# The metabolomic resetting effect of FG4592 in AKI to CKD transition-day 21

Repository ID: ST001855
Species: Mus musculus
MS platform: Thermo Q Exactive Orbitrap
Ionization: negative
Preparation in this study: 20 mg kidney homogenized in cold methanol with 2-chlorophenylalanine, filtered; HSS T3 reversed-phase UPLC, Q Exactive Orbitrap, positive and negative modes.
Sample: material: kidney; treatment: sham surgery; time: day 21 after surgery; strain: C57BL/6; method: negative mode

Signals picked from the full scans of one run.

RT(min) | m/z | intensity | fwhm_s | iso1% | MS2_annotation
0.51 | 181.071 | 4.8e6 | 6 | 6 |
0.51 | 130.086 | 2.2e6 | 9 | - |
0.51 | 116.070 | 1.1e6 | 10 | - |
0.51 | 134.046 | 1.0e6 | 17 | - |
0.56 | 164.071 | 9.8e5 | 8 | 7 |
0.56 | 121.028 | 9.3e5 | 28 | - |
0.58 | 111.019 | 1.5e6 | 27 | - |
0.58 | 149.046 | 1.3e6 | 25 | - | C5H9O5-
0.58 | 136.890 | 6.5e5 | 23 | - |
0.58 | 89.023 | 5.6e5 | 6 | - |
0.61 | 116.927 | 2.4e6 | 37 | - |
0.61 | 134.893 | 2.0e6 | 12 | - |
0.64 | 128.034 | 2.3e6 | 10 | - | C5H6NO3-
0.69 | 128.034 | 2.3e6 | 2 | - |
0.72 | 134.893 | 1.8e6 | 6 | - |
0.72 | 89.023 | 1.3e6 | 9 | - |
0.75 | 128.034 | 2.4e6 | 6 | 6 |
0.85 | 89.023 | 1.5e6 | 3 | - |
0.85 | 134.046 | 4.9e5 | 11 | - |
0.88 | 165.040 | 6.9e5 | 36 | - | C5H9O6-
0.89 | 128.034 | 2.4e6 | 22 | - |
0.89 | 89.023 | 1.6e6 | 3 | - |
0.89 | 103.039 | 1.5e6 | 22 | - | C4H7O3-
0.92 | 101.023 | 1.1e6 | 6 | - |
0.95 | 136.890 | 4.8e5 | 9 | - |
1.02 | 89.023 | 1.5e6 | 3 | - |
1.07 | 272.884 | 1.6e6 | 34 | - |
1.08 | 134.894 | 1.2e6 | 4 | - |
1.09 | 101.023 | 9.5e5 | 2 | - |
1.09 | 194.905 | 8.8e6 | 34 | - |
1.09 | 195.905 | 1.5e6 | 34 | - |
1.11 | 101.023 | 9.1e5 | 2 | - |
1.13 | 175.024 | 6.8e6 | 4 | 7 | Tricarballylic acid, C6H8O6 [M-H]-
1.13 | 205.035 | 1.9e6 | 5 | 7 | C7H9O7-
1.13 | 157.013 | 1.6e6 | 4 | 6 |
1.13 | 129.018 | 9.8e5 | 6 | 6 |
1.13 | 173.008 | 5.4e5 | 4 | 8 |
1.15 | 191.019 | 3.5e6 | 5 | 7 | C6H7O7-
1.15 | 210.991 | 1.7e6 | 5 | - | C5H7O7S-
1.15 | 273.002 | 8.3e5 | 5 | - |
1.17 | 96.958 | 3.0e6 | 6 | - |
1.17 | 184.985 | 1.9e6 | 6 | - |
1.17 | 89.023 | 1.7e6 | 15 | - |
1.17 | 166.974 | 8.6e5 | 4 | - |
1.22 | 133.013 | 3.4e7 | 6 | 5 |
1.22 | 96.959 | 2.9e7 | 6 | - |
1.22 | 194.927 | 1.8e7 | 6 | - |
1.22 | 117.018 | 4.6e6 | 6 | 4 |
1.22 | 115.002 | 4.3e6 | 6 | - |
1.22 | 147.029 | 3.0e6 | 7 | - |
1.22 | 168.980 | 6.0e5 | 6 | - |
1.22 | 112.936 | 6.0e5 | 6 | - |
1.25 | 171.005 | 6.6e6 | 6 | - | C3H8O6P-
1.25 | 259.023 | 4.2e6 | 6 | - |
1.25 | 229.012 | 2.2e6 | 6 | - |
1.25 | 300.049 | 1.3e6 | 6 | - |
1.25 | 629.136 | 6.9e5 | 4 | - |
1.27 | 96.968 | 5.8e7 | 4 | - |
1.27 | 194.946 | 5.3e7 | 4 | - |
1.27 | 176.935 | 3.1e7 | 4 | - |
1.27 | 110.984 | 1.0e7 | 6 | - |
1.27 | 298.070 | 7.3e6 | 6 | - |
1.27 | 196.894 | 3.6e6 | 9 | - |
1.27 | 210.910 | 1.9e6 | 6 | - |
1.27 | 98.972 | 5.2e5 | 4 | - |
1.30 | 241.059 | 9.0e6 | 6 | - |
1.30 | 244.023 | 3.8e6 | 4 | - |
1.30 | 339.037 | 2.3e6 | 6 | - |
1.32 | 146.045 | 1.3e8 | 6 | 6 | C5H8NO4-
1.32 | 132.029 | 6.1e7 | 6 | 5 | C4H6NO4-
1.32 | 128.034 | 1.3e7 | 6 | - | C5H6NO3-
1.32 | 397.080 | 4.3e6 | 4 | - |
1.32 | 140.011 | 2.0e6 | 6 | - |
1.32 | 289.116 | 2.0e6 | 6 | - | C10H18N4O6 [M-H]-
1.32 | 230.007 | 1.6e6 | 4 | - |
1.32 | 102.055 | 1.5e6 | 6 | - |
1.32 | 300.040 | 1.4e6 | 6 | - |
1.32 | 228.064 | 1.2e6 | 4 | - |
1.32 | 88.039 | 9.5e5 | 6 | - |
1.32 | 505.989 | 8.4e5 | 6 | - |
1.32 | 333.060 | 5.9e5 | 4 | - | C9H18O11P-
1.32 | 280.036 | 5.3e5 | 4 | - |
1.32 | 203.067 | 4.9e5 | 6 | - |
1.35 | 195.050 | 6.1e8 | 4 | 7 |
1.35 | 165.039 | 6.1e7 | 4 | 5 | C5H9O6-
1.35 | 193.035 | 5.6e7 | 6 | 6 | C6H9O7-
1.35 | 135.029 | 2.8e7 | 4 | 4 |
1.35 | 399.096 | 2.5e7 | 4 | - |
1.35 | 191.019 | 7.1e6 | 5 | - |
1.35 | 253.057 | 6.2e6 | 4 | - |
1.35 | 147.029 | 5.4e6 | 4 | 8 |
1.35 | 398.099 | 5.2e6 | 4 | - |
1.35 | 129.018 | 4.8e6 | 5 | - |
1.35 | 324.094 | 4.3e6 | 4 | - | N-Glycolylneuraminic acid, C11H19NO10 [M-H]-
1.35 | 168.042 | 3.8e6 | 6 | - |
1.35 | 177.040 | 3.7e6 | 4 | - |
1.35 | 278.088 | 3.5e6 | 4 | - | C10H16NO8-
1.35 | 253.050 | 3.4e6 | 4 | 8 | C8H14O7P-
1.35 | 387.118 | 3.2e6 | 6 | - | C12H24N2O10P-
1.35 | 218.035 | 2.8e6 | 4 | - |
1.35 | 209.030 | 2.6e6 | 4 | - |
1.35 | 132.945 | 2.0e6 | 6 | - |
1.35 | 87.007 | 1.7e6 | 8 | - |
1.35 | 160.060 | 1.7e6 | 6 | - |
1.35 | 199.968 | 1.5e6 | 4 | - |
1.35 | 113.023 | 1.5e6 | 4 | - |
1.35 | 264.073 | 1.4e6 | 4 | - |
1.35 | 131.034 | 1.4e6 | 6 | - |
1.35 | 395.064 | 1.2e6 | 6 | - |
1.35 | 293.028 | 1.2e6 | 6 | - |
1.35 | 175.024 | 1.1e6 | 6 | - |
1.35 | 290.100 | 8.3e5 | 6 | - |
1.35 | 282.066 | 7.9e5 | 4 | - |
1.35 | 251.052 | 5.7e5 | 4 | - |
1.35 | 176.056 | 5.1e5 | 6 | - |
1.37 | 134.893 | 2.5e7 | 5 | - |
1.37 | 295.007 | 1.4e7 | 5 | 8 |
1.37 | 135.893 | 3.1e6 | 5 | - |
1.37 | 105.018 | 2.7e6 | 4 | - |
1.37 | 308.099 | 2.0e6 | 5 | - | C11H18NO9-
1.37 | 149.044 | 1.7e6 | 5 | - |
1.37 | 132.899 | 1.3e6 | 5 | - |
1.37 | 323.029 | 1.3e6 | 5 | 14 |
1.37 | 163.024 | 1.1e6 | 4 | - |
1.37 | 119.033 | 1.1e6 | 8 | - |
1.37 | 122.974 | 7.2e5 | 4 | - |
1.37 | 174.946 | 6.4e5 | 5 | - |
1.39 | 187.041 | 2.6e7 | 4 | - |
1.41 | 267.012 | 2.7e7 | 5 | - | C7H11N2O5S2-
1.41 | 239.016 | 1.2e7 | 4 | - | Cystine, C6H12N2O4S2 [M-H]-
1.41 | 215.032 | 8.3e6 | 4 | - |
1.41 | 217.029 | 2.8e6 | 4 | - |
1.41 | 216.981 | 1.7e6 | 5 | - |
1.41 | 252.055 | 1.6e6 | 7 | - |
1.41 | 241.012 | 1.2e6 | 4 | - |
1.41 | 243.968 | 8.9e5 | 5 | - |
1.41 | 89.026 | 8.9e5 | 4 | - |
1.41 | 120.011 | 8.5e5 | 5 | - |
1.41 | 357.103 | 5.8e5 | 5 | - |
1.44 | 124.006 | 1.7e8 | 4 | 2 |
1.44 | 89.023 | 7.6e7 | 8 | 5 |
1.44 | 225.061 | 2.5e7 | 5 | 7 |
1.44 | 104.034 | 1.8e7 | 5 | 3 | C3H6NO3-
1.44 | 131.045 | 4.2e6 | 5 | - |
1.44 | 269.088 | 3.9e6 | 5 | - |
1.46 | 145.061 | 2.1e7 | 5 | - |
1.46 | 191.994 | 1.2e7 | 4 | - |
1.46 | 172.022 | 3.1e6 | 4 | - |
1.46 | 259.091 | 2.3e6 | 7 | - |
1.46 | 259.983 | 1.8e6 | 4 | - |
1.46 | 286.061 | 1.6e6 | 5 | - |
1.46 | 88.039 | 1.2e6 | 5 | - |
1.46 | 127.050 | 1.1e6 | 5 | - |
1.46 | 108.011 | 9.8e5 | 4 | - |
1.46 | 161.092 | 8.1e5 | 7 | - |
1.46 | 201.037 | 7.0e5 | 5 | - |
1.46 | 236.077 | 5.0e5 | 7 | - |
1.46 | 307.115 | 5.0e5 | 4 | - |
1.48 | 128.034 | 2.7e7 | 5 | 6 |
1.48 | 118.050 | 1.7e7 | 5 | - |
1.48 | 186.038 | 1.2e7 | 5 | - |
1.48 | 196.022 | 8.3e6 | 4 | - |
1.48 | 213.049 | 4.8e6 | 4 | - |
1.48 | 298.115 | 3.1e6 | 5 | - |
1.48 | 157.011 | 2.3e6 | 5 | 4 |
1.48 | 256.050 | 1.5e6 | 5 | - | C7H14NO7S-
1.48 | 202.012 | 1.1e6 | 4 | - |
1.48 | 207.968 | 7.7e5 | 5 | - |
1.48 | 156.027 | 7.7e5 | 4 | - |
1.48 | 211.996 | 7.1e5 | 4 | - |
1.48 | 102.955 | 5.6e5 | 8 | - |
1.48 | 325.162 | 5.1e5 | 7 | - |
1.50 | 112.984 | 4.6e7 | 7 | 2 |
1.50 | 179.055 | 1.3e7 | 11 | 7 |
1.50 | 248.961 | 9.6e6 | 7 | 4 |
1.50 | 180.972 | 7.3e6 | 7 | 4 |
1.50 | 332.923 | 5.9e6 | 7 | 5 |
1.50 | 316.948 | 4.5e6 | 5 | - |
1.50 | 145.097 | 3.2e6 | 11 | 6 |
1.50 | 400.910 | 2.9e6 | 7 | - |
1.50 | 101.023 | 2.3e6 | 17 | 6 |
1.50 | 468.898 | 2.0e6 | 4 | - |
1.50 | 213.085 | 2.0e6 | 8 | 8 |
1.50 | 119.034 | 1.7e6 | 12 | 5 |
1.50 | 552.860 | 1.6e6 | 4 | - |
1.50 | 384.936 | 1.5e6 | 5 | - |
1.50 | 636.821 | 9.5e5 | 4 | - |
1.50 | 536.885 | 8.7e5 | 4 | - |
1.50 | 143.034 | 8.2e5 | 7 | - |
1.50 | 199.069 | 6.2e5 | 8 | - |
1.50 | 452.924 | 5.1e5 | 5 | - |
1.52 | 128.958 | 1.2e7 | 8 | 3 |
1.52 | 264.935 | 7.3e6 | 7 | 5 |
1.52 | 348.896 | 4.6e6 | 6 | 6 |
1.52 | 280.909 | 3.8e6 | 6 | - |
1.52 | 196.946 | 3.6e6 | 6 | - |
1.52 | 416.884 | 2.9e6 | 6 | - |
1.52 | 484.872 | 2.5e6 | 6 | - |
1.52 | 500.846 | 2.1e6 | 6 | - |
1.52 | 161.045 | 2.0e6 | 8 | 7 |
